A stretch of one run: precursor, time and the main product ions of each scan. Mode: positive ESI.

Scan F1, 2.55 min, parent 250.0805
250.077:1000
242.079:222
237.986:243
237.025:198
223.069:261
219.122:273
219.067:222
219.025:137
209.957:216
194.044:313
193.060:419
186.023:243
174.099:340
161.098:216
158.996:192
157.109:252
137.062:395
107.051:818
101.061:198
98.983:213
86.028:188

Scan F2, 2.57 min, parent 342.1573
342.153:1000
325.141:73
324.152:83
307.199:121
297.153:169
296.187:101
296.149:914
292.109:187
289.269:119
251.162:105
251.144:110
250.144:297
227.104:365
222.146:69
185.046:196
177.109:83
163.079:86
141.101:71
139.039:359
129.058:72
121.063:76
95.083:94

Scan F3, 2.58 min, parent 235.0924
235.092:1000
231.029:67
219.030:41
206.026:25
205.015:64
204.074:71
202.996:44
182.057:45
178.998:72
160.048:174
149.160:12
147.878:14
147.037:287
138.033:200
86.951:34

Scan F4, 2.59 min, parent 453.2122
453.210:1000
451.213:44
450.146:7
438.237:8
395.445:8
387.422:6
386.219:6
382.118:11
365.152:6
343.074:8
338.896:7
318.086:9
310.135:8
299.102:8
246.076:8
229.169:7
227.108:6
191.123:6
156.072:7
120.081:6

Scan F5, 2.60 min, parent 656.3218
652.995:742
638.352:524
620.141:742
599.572:497
582.891:503
502.908:1000
456.176:565
454.203:531
454.143:980
453.224:606
435.970:510
384.198:544
372.878:653
332.142:571
326.086:619
311.107:531
281.082:558
227.089:619
226.031:674
216.957:565
140.067:667
107.067:687

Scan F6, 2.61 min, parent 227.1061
227.104:1000
225.068:36
210.946:53
210.187:30
208.988:60
206.178:12
205.195:23
205.096:254
204.942:50
189.068:43
189.043:60
186.932:30
184.993:46
183.076:124
182.114:86
174.071:50
166.962:41
161.073:67
158.114:46
150.102:44
129.106:41
108.077:61

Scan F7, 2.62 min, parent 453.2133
453.208:1000
451.214:632
439.243:216
438.238:382
431.160:145
424.052:202
421.217:245
415.847:252
394.668:216
385.766:162
380.838:150
348.889:191
346.132:152
319.252:152
299.135:156
292.914:185
267.110:181
248.078:164
244.112:152
216.098:231
195.088:143
177.115:185

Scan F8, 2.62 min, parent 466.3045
466.300:1000
464.231:248
463.213:67
446.866:99
426.737:81
423.190:62
422.184:83
417.954:71
410.463:74
356.916:69
328.116:60
326.157:60
314.864:71
307.194:73
253.121:66
243.117:90
219.050:59
184.135:59
167.110:113
158.120:77
155.106:70
112.112:92

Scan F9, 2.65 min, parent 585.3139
585.309:1000
550.793:58
524.283:81
523.261:86
485.423:63
470.247:61
463.848:61
456.708:86
451.134:71
428.196:144
425.131:62
416.157:92
411.066:75
406.245:81
401.229:70
373.109:70
308.116:57
286.122:77
241.152:71
201.123:58
135.006:60
84.107:76

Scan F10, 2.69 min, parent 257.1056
257.106:1000
250.048:59
249.046:222
246.061:22
241.000:48
231.030:46
205.022:60
204.009:31
190.003:34
187.007:58
182.057:183
180.001:31
161.048:56
160.047:54
158.995:38
147.039:129
138.032:162
112.119:61

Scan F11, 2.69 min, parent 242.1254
235.108:495
220.088:368
219.080:1000
217.091:285
193.071:504
192.083:329
191.077:355
177.114:618
166.087:360
145.071:557
144.075:167
133.096:224
122.055:390
91.056:360
89.056:386

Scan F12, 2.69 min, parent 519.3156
517.793:75
512.012:108
507.998:93
498.492:105
488.208:97
464.501:128
462.907:79
461.310:87
461.274:128
460.292:292
459.281:1000
358.997:106
339.979:74
321.035:102
313.963:114
249.115:152
231.129:100
229.963:99
185.081:112
183.088:109
133.086:109
131.067:152

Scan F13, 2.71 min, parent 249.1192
249.117:1000
233.076:17
231.100:12
227.104:161
212.091:7
207.054:13
206.095:10
205.092:89
204.087:8
203.076:13
192.076:8
190.096:10
189.087:7
189.046:28
187.076:24
183.075:15
174.070:9
171.081:8
163.029:13
161.063:21
159.079:21
139.053:7

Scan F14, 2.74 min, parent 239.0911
239.090:1000
223.117:81
220.102:12
195.037:95
182.936:83
157.086:96
133.085:72
84.962:91

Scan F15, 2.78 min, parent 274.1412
274.138:1000
272.132:281
271.128:176
265.089:99
264.141:484
263.110:262
251.116:240
234.950:149
233.081:108
220.083:139
219.081:351
207.097:164
203.911:110
195.060:138
193.066:523
186.076:99
185.081:114
133.087:373
120.047:159
111.042:218
101.059:101
89.058:183

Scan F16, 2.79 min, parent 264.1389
261.120:325
246.052:199
246.029:424
241.133:393
221.118:979
221.010:513
196.810:414
195.122:340
193.066:890
191.067:298
180.049:403
177.120:424
176.032:298
173.069:1000
161.131:513
154.068:445
149.042:372
134.087:555
133.084:455
92.060:571
89.057:440
85.068:550

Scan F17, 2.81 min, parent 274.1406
274.142:1000
272.132:105
264.107:52
263.111:133
256.138:134
255.965:83
255.071:51
255.022:87
250.136:143
239.031:132
237.180:93
237.080:89
235.067:106
228.133:157
193.076:133
188.070:87
183.073:96
133.089:91
132.975:92
111.038:94
107.072:143
84.957:124

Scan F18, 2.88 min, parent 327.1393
325.199:56
309.148:76
307.118:47
305.137:103
304.135:1000
303.117:138
283.172:50
277.092:107
262.737:56
254.137:178
254.096:79
251.082:240
237.117:56
234.106:78
233.060:69
230.122:68
219.016:54
193.051:69
191.129:63
189.046:63
170.116:54
162.983:89

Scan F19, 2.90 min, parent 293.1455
293.143:1000
277.097:97
271.123:88
269.095:112
250.109:97
249.140:63
240.074:58
233.073:53
232.143:75
214.920:53
207.058:13
200.094:51
196.085:78
189.047:58
183.080:76
166.024:40
151.088:50
123.125:65
108.113:27

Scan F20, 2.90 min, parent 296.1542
294.134:355
285.074:967
284.186:508
280.190:742
280.159:1000
278.110:927
275.262:661
273.047:500
254.155:564
252.163:419
242.084:726
233.235:863
228.123:613
223.063:637
223.034:952
202.106:597
197.156:613
103.094:766
101.021:548
95.088:564
89.062:637

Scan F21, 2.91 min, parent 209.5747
206.024:243
201.069:441
189.014:261
188.024:496
183.020:1000
181.995:265
165.012:312
155.974:316
145.100:320
144.034:349

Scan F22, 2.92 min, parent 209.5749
206.034:1000
192.998:491
192.066:764
188.016:404
183.023:776
180.139:112
175.137:503
170.012:348
165.114:516
100.990:509
95.084:447
85.049:267

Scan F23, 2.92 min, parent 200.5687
170.011:559
159.970:971
123.048:804
115.978:1000
101.039:833

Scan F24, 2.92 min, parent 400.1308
387.031:236
382.116:740
378.994:397
371.733:231
346.121:608
332.220:188
328.107:1000
310.097:558
306.175:558
278.167:255
271.176:241
250.093:260
249.126:207
205.038:188
204.076:193
197.072:193
196.067:212
185.118:212
184.111:207
159.077:204
116.074:287
90.975:207

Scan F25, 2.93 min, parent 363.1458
361.254:335
344.169:991
344.098:406
343.116:344
341.227:371
336.917:540
334.249:335
327.161:473
319.036:344
309.024:353
296.792:683
294.145:397
268.078:406
256.149:522
254.142:1000
252.041:433
251.102:634
168.074:754
167.071:915
157.083:411
140.108:366
113.132:326

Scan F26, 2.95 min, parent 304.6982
303.178:151
296.684:116
296.185:285
283.178:267
271.118:118
239.157:128
221.139:196
214.113:330
195.124:124
186.116:198
177.108:399
177.036:137
168.104:192
157.090:107
151.045:138
134.089:117
133.086:1000
126.053:147
124.087:145
117.090:116
99.049:120
89.061:647

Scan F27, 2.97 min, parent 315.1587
315.156:1000
307.174:195
304.111:133
297.284:79
294.965:118
293.141:265
283.032:73
282.102:62
273.105:97
270.026:65
262.134:80
254.137:63
233.068:77
214.124:67
207.056:126
193.089:52
181.068:58
181.046:84
174.970:67
149.064:83
133.087:229
89.058:159

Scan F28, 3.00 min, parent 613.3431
613.337:1000
610.990:81
575.121:123
549.559:120
546.656:97
510.111:75
460.691:101
456.244:72
450.193:138
449.198:75
433.213:89
415.128:80
337.164:76
337.141:94
309.212:73
264.116:72
238.066:77
234.958:81
228.123:76
223.041:74
119.048:100
86.096:108

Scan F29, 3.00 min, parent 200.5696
181.981:658
176.987:1000
171.100:886
159.981:316
141.086:759
113.063:975

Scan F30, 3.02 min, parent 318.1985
283.176:91
265.165:48
221.140:190
199.127:119
178.117:65
177.113:443
164.111:47
155.100:67
134.091:58
133.086:1000
131.073:49
107.071:99
102.068:110
89.060:613
80.053:55

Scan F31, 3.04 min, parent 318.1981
301.095:127
300.121:156
295.077:165
273.990:135
272.148:135
266.948:152
263.152:180
240.080:243
234.100:133
227.874:161
221.145:154
216.124:120
198.118:139
181.063:148
177.116:370
167.007:146
146.061:167
144.064:408
133.086:1000
90.069:150
89.061:592
87.046:222

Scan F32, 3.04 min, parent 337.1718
337.173:1000
329.191:109
321.127:106
315.660:61
296.873:99
294.130:56
283.190:63
283.164:48
277.094:125
276.079:79
253.852:62
251.084:68
248.103:102
245.063:71
233.072:97
203.112:51
189.051:47
177.114:65
166.087:74
133.086:313
101.062:62
89.059:154

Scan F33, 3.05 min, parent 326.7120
318.704:695
316.899:485
306.977:495
306.133:500
303.856:355
290.068:370
285.274:425
278.137:375
265.117:390
237.091:420
227.144:590
214.110:1000
205.090:370
202.109:475
197.119:420
191.039:440
182.085:355
177.108:415
167.073:435
161.081:415
114.950:360
89.059:395

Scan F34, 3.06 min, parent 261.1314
261.133:1000
248.000:27
247.232:24
247.148:23
215.103:87
167.020:65
93.071:119

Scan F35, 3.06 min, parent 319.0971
319.095:1000
311.105:354
303.178:228
301.079:214
296.121:269
290.908:195
272.124:294
266.094:187
265.127:192
264.985:201
244.096:280
235.110:247
230.929:283
219.042:250
212.882:256
199.018:228
182.998:217
175.075:308
169.044:234
144.067:665
139.057:264
98.059:283

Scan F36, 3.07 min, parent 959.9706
959.972:1000
957.978:351
922.384:273
921.999:338
892.487:253
782.718:299
743.080:370
722.022:221
702.393:289
670.025:338
631.620:247
591.201:230
509.951:266
505.203:221
497.100:260
436.151:282
427.989:230
374.060:227
350.914:266
320.869:257
283.098:260
267.101:224

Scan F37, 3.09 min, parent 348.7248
347.169:56
347.090:52
340.715:82
340.210:92
327.197:131
283.175:210
251.095:58
239.147:70
221.139:254
210.115:61
179.109:66
178.112:59
177.138:52
177.113:296
175.105:51
166.088:58
137.063:57
134.090:93
133.087:579
131.067:67
107.073:77
89.060:1000

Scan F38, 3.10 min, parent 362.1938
362.190:1000
360.209:49
351.713:60
349.183:82
317.201:45
307.135:50
297.040:82
296.205:46
285.138:63
283.170:64
283.128:59
254.149:97
239.095:55
233.071:58
202.895:82
188.104:78
179.116:73
177.114:100
167.072:81
164.107:74
153.018:71
89.059:91

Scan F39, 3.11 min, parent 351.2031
349.185:274
335.158:65
312.168:76
311.162:1000
311.056:57
307.128:90
299.180:59
286.139:56
274.202:90
269.105:136
266.072:80
265.157:498
251.090:55
250.143:59
246.112:98
221.170:69
195.054:62
185.043:69
177.058:69
133.086:73
125.074:62
105.072:61

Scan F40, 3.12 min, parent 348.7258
347.168:500
340.217:662
331.216:737
322.180:481
311.145:463
298.091:581
277.053:587
272.884:531
270.110:612
269.109:968
268.955:794
260.100:437
243.141:431
234.147:556
229.083:550
228.098:463
208.128:494
207.068:563
202.108:444
181.076:487
145.050:531
95.087:1000

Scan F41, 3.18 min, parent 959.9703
959.973:1000
957.989:94
891.400:119
873.595:110
872.780:121
830.967:128
821.381:149
791.061:136
789.819:122
781.104:101
770.657:113
748.878:103
733.495:136
698.974:112
681.787:116
681.064:122
659.469:92
564.340:136
374.200:97
369.092:107
309.140:98
269.109:107

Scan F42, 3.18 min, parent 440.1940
438.240:93
438.204:72
416.191:94
415.708:99
415.202:427
414.701:1000
414.199:251
406.718:187
406.220:385
393.172:76
392.676:63
350.160:81
324.145:70
277.097:236
251.081:306
234.080:67
212.104:63
211.049:63
207.054:154
189.041:75
163.026:87
157.080:61

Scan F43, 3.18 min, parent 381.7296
327.204:90
283.174:167
265.177:49
240.153:62
239.151:56
221.138:253
199.122:114
195.120:65
177.114:558
168.107:45
164.105:79
155.101:83
133.086:1000
131.070:56
124.079:61
117.090:72
90.065:43
89.060:629
87.047:58

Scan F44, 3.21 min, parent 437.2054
435.257:144
435.193:136
419.236:89
415.206:213
414.704:294
414.201:1000
406.222:108
404.207:125
403.712:259
403.207:448
392.192:178
370.678:104
370.180:176
348.155:125
321.120:79
277.092:133
252.086:98
251.083:194
250.158:81
233.071:226
207.050:116
189.044:142

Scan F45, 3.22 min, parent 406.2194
406.217:1000
404.714:42
404.208:39
395.725:47
395.272:33
388.924:36
364.121:34
338.909:33
311.883:37
301.107:34
233.138:51
228.125:31
195.071:33
193.084:33
188.103:29
180.093:32
166.088:49
151.095:32
134.094:39
133.085:268
121.064:32
89.060:60

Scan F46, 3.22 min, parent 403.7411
396.222:288
395.227:903
385.700:239
382.193:339
381.191:578
373.082:303
371.227:272
353.211:237
350.875:334
322.249:332
292.159:231
249.111:324
240.120:275
239.120:260
221.136:311
210.119:512
202.127:239
177.112:732
175.104:237
166.092:309
133.085:656
89.060:1000

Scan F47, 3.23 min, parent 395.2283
393.209:167
391.193:171
364.687:297
351.217:186
343.074:200
337.165:173
314.857:202
312.841:251
306.168:513
288.142:235
239.160:334
239.067:169
237.126:190
232.132:217
196.130:169
177.111:784
166.123:183
166.088:190
163.074:219
133.087:1000
91.061:217
89.059:406

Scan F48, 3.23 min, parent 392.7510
390.913:203
390.880:266
390.653:219
363.387:238
350.157:647
346.978:294
341.375:294
337.106:344
331.042:303
300.125:256
261.157:331
249.155:219
243.159:216
235.155:300
209.082:272
198.906:250
184.107:200
177.106:519
166.065:194
134.091:250
133.088:384
89.062:1000

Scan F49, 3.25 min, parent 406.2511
406.252:52
327.205:51
283.176:88
265.165:54
243.153:68
239.149:52
221.139:212
199.125:191
178.116:42
177.113:626
175.096:41
164.104:73
155.099:154
134.090:62
133.086:1000
131.070:54
124.080:61
107.071:42
90.063:43
89.060:605

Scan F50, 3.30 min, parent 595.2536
593.306:89
575.727:69
555.081:71
544.188:96
508.147:67
479.909:75
459.322:63
458.224:142
448.655:75
447.219:97
447.025:61
446.056:63
436.249:75
417.978:69
402.084:95
300.110:68
299.128:225
298.128:1000
263.080:72
252.138:76
189.044:68
160.063:73

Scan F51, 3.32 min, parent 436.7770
436.777:51
428.770:52
428.266:117
397.246:53
346.169:71
283.175:59
281.156:114
280.155:641
265.164:72
239.151:62
221.140:164
210.114:101
188.104:138
178.116:69
177.112:512
166.091:119
164.111:50
134.090:126
133.087:1000
131.070:61
107.072:83
89.061:728

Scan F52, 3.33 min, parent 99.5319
82.013:1000

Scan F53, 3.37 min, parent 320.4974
306.152:479
293.098:420
277.096:548
277.032:507
270.919:521
270.128:493
265.176:767
262.118:406
231.063:448
230.116:370
228.120:849
219.108:489
207.047:443
205.909:466
196.089:484
191.059:452
190.025:525
187.060:1000
170.117:630
140.010:443
133.090:416
89.060:712

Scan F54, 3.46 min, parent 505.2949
505.301:115
327.203:115
298.166:54
283.173:63
276.154:64
265.164:81
254.142:132
243.149:55
232.128:113
221.139:171
210.115:72
188.102:88
178.117:70
177.111:500
166.089:60
144.077:99
134.090:107
133.086:1000
117.091:55
90.064:72
89.060:336
80.054:48

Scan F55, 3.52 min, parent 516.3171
507.999:454
507.511:681
498.486:407
484.173:395
475.922:500
460.322:576
440.825:412
424.485:479
420.165:424
408.885:424
398.259:441
306.149:428
289.150:479
278.905:441
265.161:735
221.133:651
177.114:1000
166.089:403
154.022:504
133.088:840
89.060:660
87.044:395

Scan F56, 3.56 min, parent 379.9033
378.228:71
371.233:48
353.368:42
345.222:42
327.200:98
309.195:52
283.176:205
265.166:94
239.151:51
221.143:135
210.124:43
177.114:717
164.104:47
146.093:48
134.090:51
133.085:1000
124.081:43
90.067:57
89.060:419
87.050:85
80.060:56

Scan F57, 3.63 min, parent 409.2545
365.243:127
327.202:59
309.196:70
283.175:170
265.161:88
239.151:107
221.138:115
199.125:53
178.114:42
177.114:589
168.109:46
164.105:77
155.099:165
146.097:86
134.089:92
133.087:1000
131.072:64
124.080:121
117.092:42
102.068:77
89.060:616
87.045:47

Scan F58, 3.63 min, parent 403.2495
401.203:88
384.155:71
383.151:135
351.125:95
323.128:90
321.914:89
308.100:137
283.174:132
265.164:79
239.155:90
223.147:70
205.087:68
178.118:95
177.112:243
175.097:94
155.094:81
146.097:80
134.090:125
133.088:1000
102.062:81
90.062:116
89.060:587

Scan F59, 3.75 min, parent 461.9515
415.258:40
327.203:57
283.176:126
265.165:98
243.149:43
239.148:93
221.139:203
199.126:123
177.113:695
175.098:53
164.105:71
155.099:210
146.098:43
134.090:100
133.087:1000
131.071:77
124.082:89
117.090:51
102.067:118
90.063:45
89.060:594
87.044:45

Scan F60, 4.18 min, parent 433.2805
433.276:1000
431.262:39
425.252:42
403.211:35
381.202:26
341.968:25
283.180:27
281.887:34
277.115:29
254.146:25
250.117:29
243.117:29
239.155:36
237.096:47
235.038:28
217.004:35
174.080:33
147.108:36
134.090:32
133.089:102
103.076:44
89.082:28

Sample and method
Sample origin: Homo sapiens
Mass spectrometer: maXis
Study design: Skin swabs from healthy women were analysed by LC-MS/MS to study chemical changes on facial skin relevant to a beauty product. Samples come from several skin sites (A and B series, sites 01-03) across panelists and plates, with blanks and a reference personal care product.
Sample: clinical group: healthy; method: C18 reverse phase, ESI positive, maXis; material: facial skin swab; extract: ethanol-water 1:1
Project: Shiseido skin samples
